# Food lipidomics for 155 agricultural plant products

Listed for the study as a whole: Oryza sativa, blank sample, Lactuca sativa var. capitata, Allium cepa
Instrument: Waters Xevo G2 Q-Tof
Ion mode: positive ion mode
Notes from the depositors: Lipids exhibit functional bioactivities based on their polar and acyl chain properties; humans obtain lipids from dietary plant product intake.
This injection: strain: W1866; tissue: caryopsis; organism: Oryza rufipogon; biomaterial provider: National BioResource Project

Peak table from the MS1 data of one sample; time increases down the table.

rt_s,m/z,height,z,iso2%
406,695.628,7.0e2,-,-
406,908.796,6.6e2,-,-
406,185.117,6.4e2,-,-
406,652.659,1.3e3,-,-
406,253.145,6.7e2,-,-
407,772.253,1.3e3,-,-
407,865.763,1.2e3,-,-
407,909.728,9.9e2,-,-
407,293.175,6.7e2,-,-
407,449.335,1.3e3,-,-
407,246.170,7.9e2,-,-
407,127.111,6.1e2,-,-
407,235.164,6.8e2,-,-
407,205.085,6.7e2,-,-
407,155.110,8.2e2,-,-
407,772.289,6.4e2,-,-
408,909.714,8.2e2,-,-
408,288.183,7.2e2,-,-
408,199.172,6.2e2,-,-
408,309.219,6.0e2,-,-
408,167.107,8.0e2,-,-
408,261.153,7.6e2,-,-
408,195.125,7.0e2,-,-
409,399.346,1.1e3,-,-
409,720.653,7.2e2,-,-
409,736.642,6.7e2,-,-
410,702.692,1.1e3,1,-
410,229.141,9.5e2,-,-
410,213.114,8.1e2,-,-
410,735.638,7.3e2,-,-
410,444.410,7.0e2,-,-
410,139.053,6.5e2,-,-
410,936.744,6.0e2,-,-
411,702.704,9.2e2,1,-
411,909.787,7.2e2,-,-
411,908.786,6.4e2,-,-
411,859.742,7.9e2,-,-
411,207.165,6.5e2,-,-
412,932.791,1.8e3,-,-
412,858.753,1.6e3,-,-
412,866.690,1.2e3,-,-
412,884.728,9.8e2,1,-
413,255.158,8.3e2,-,-
413,1058.811,8.0e2,-,-
413,185.117,7.1e2,-,-
413,890.704,6.1e2,-,-
414,858.742,1.5e3,-,-
414,823.734,1.4e3,-,-
414,213.110,1.2e3,-,-
414,895.736,9.9e2,-,-
414,955.826,9.2e2,-,-
414,139.047,7.8e2,-,-
414,141.091,6.4e2,-,-
414,274.165,6.0e2,-,-
414,929.789,1.5e3,-,-
414,902.766,1.3e3,-,-
414,227.130,1.2e3,-,-
414,952.773,6.9e2,-,-
415,936.815,1.5e3,1,-
415,909.691,9.8e2,-,-
415,853.721,9.1e2,-,-
415,861.760,8.3e2,-,-
415,201.111,5.9e2,-,-
416,1026.807,9.0e2,-,-
416,393.291,8.6e2,-,-
416,227.134,1.0e3,-,-
416,413.262,7.6e2,-,-
416,338.345,5.9e2,-,-
417,420.320,1.3e3,-,-
417,955.812,9.7e2,-,-
417,371.316,9.1e2,-,-
417,879.757,8.3e2,-,-
417,449.342,8.6e2,-,-
417,955.791,8.2e2,-,-
418,919.735,1.7e3,1,-
418,209.119,5.9e2,-,-
418,887.736,1.4e3,-,-
418,935.704,1.0e3,-,-
418,269.135,7.2e2,-,-
419,879.722,1.1e3,-,-
419,139.050,9.2e2,-,-
419,153.092,6.1e2,-,-
420,169.088,1.5e3,-,-
420,211.134,1.4e3,-,-
420,441.296,8.4e2,-,-
420,413.268,8.3e2,-,-
420,956.805,8.2e2,1,-
420,111.080,7.8e2,-,-
420,928.784,6.9e2,-,-
420,908.787,6.8e2,-,-
420,865.775,6.8e2,-,-
420,880.764,1.7e3,-,-
420,201.114,9.2e2,-,-
421,129.103,1.3e3,-,-
421,255.160,7.2e2,-,-
421,260.150,7.1e2,-,-
421,185.121,6.0e2,-,-
421,171.150,1.1e3,-,-
421,737.657,6.6e2,-,-
421,670.624,6.4e2,-,-
